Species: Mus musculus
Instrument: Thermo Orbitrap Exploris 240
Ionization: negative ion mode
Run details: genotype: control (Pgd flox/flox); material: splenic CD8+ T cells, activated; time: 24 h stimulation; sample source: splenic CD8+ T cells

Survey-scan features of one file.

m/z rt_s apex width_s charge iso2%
201.113 628 5.6e4 7 - -
196.062 628 3.1e4 13 - -
185.057 628 3.0e4 6 - -
349.185 628 2.9e4 8 - -
199.098 628 2.9e4 12 - -
288.050 628 2.8e4 6 - -
164.000 629 2.5e5 11 - -
323.079 629 2.5e5 8 1 -
330.040 629 1.5e5 16 1 -
124.012 629 9.0e4 9 - -
145.014 629 7.9e4 7 - -
227.693 629 7.8e4 9 - -
365.180 629 6.4e4 9 1 -
127.051 629 6.2e4 5 - -
289.129 629 4.3e4 12 - -
117.019 629 4.0e4 9 - -
88.040 629 3.5e4 7 - -
207.990 629 3.1e4 26 - -
172.025 629 2.8e4 4 - -
129.067 629 2.8e4 5 - -
271.057 629 2.8e4 15 - -
108.979 629 2.7e4 13 - -
196.011 630 2.4e5 16 1 8
307.140 630 1.9e5 7 1 -
75.009 630 1.4e5 9 - -
74.007 630 1.2e5 9 - -
291.145 630 1.2e5 8 1 -
321.156 630 1.1e5 6 1 -
215.067 630 9.6e4 6 - -
242.044 630 9.6e4 6 - -
155.046 630 9.3e4 6 - -
676.196 630 8.6e4 9 2 -
77.007 630 8.1e4 9 - -
306.040 630 8.0e4 6 - -
298.072 630 7.1e4 6 - -
322.083 630 5.3e4 8 - -
366.946 630 5.0e4 7 - -
189.077 630 4.6e4 8 - -
168.981 630 4.5e4 5 - -
215.093 630 4.2e4 16 - -
154.966 630 3.6e4 6 - -
217.952 630 3.4e4 7 - -
315.093 630 3.1e4 11 - -
412.066 630 2.9e4 6 - -
276.053 630 2.8e4 5 - -
111.056 630 2.8e4 6 - -
187.098 631 3.1e5 7 1 -
374.035 631 2.4e5 6 1 13
125.007 631 2.4e5 8 - -
206.011 631 2.4e5 22 1 17
263.114 631 1.6e5 8 1 -
159.041 631 1.6e5 7 - -
79.957 631 1.4e5 6 - -
279.053 631 1.0e5 6 - -
144.013 631 1.0e5 6 - -
171.066 631 1.0e5 16 1 -
286.978 631 1.0e5 21 - -
396.018 631 7.1e4 18 - -
200.986 631 5.6e4 6 - -
476.083 631 5.0e4 5 - -
247.119 631 5.0e4 8 - -
277.129 631 4.9e4 11 - -
811.589 631 4.5e4 5 2 -
185.082 631 4.4e4 9 - -
141.031 631 4.2e4 7 - -
999.111 631 3.4e4 4 - -
89.026 631 3.0e4 18 - -
624.067 632 3.6e5 7 1 20
749.081 632 1.9e5 7 1 29
202.079 632 1.3e5 8 1 -
874.096 632 1.1e5 5 1 27
227.691 632 9.6e4 6 - -
250.021 632 8.7e4 6 - -
321.026 632 6.0e4 9 - -
641.091 632 5.1e4 15 1 -
226.083 632 4.7e4 7 - -
256.094 632 4.6e4 7 - -
867.453 632 3.0e4 7 2 -
281.051 632 2.7e4 9 - -
521.033 633 1.8e5 15 1 15
771.064 633 4.5e4 9 1 35
241.012 633 4.0e4 6 - -
896.079 633 2.9e4 5 1 -
411.126 633 2.9e4 7 - -
165.040 634 1.7e5 10 - -
99.045 634 1.2e5 7 - -
72.993 634 1.2e5 10 - -
76.970 634 7.9e4 17 - -
646.049 634 7.5e4 13 - -
114.936 634 3.8e4 12 - -
267.091 634 3.7e4 79 - -
265.075 635 2.2e5 272 - -
418.000 635 1.0e5 5 - -
357.108 635 9.0e4 11 1 -
179.038 635 7.4e4 39 - -
543.015 635 7.2e4 4 - -
239.004 635 4.7e4 11 - -
668.031 635 3.4e4 4 - -
334.082 635 3.4e4 6 - -
119.017 637 2.2e5 95 - -
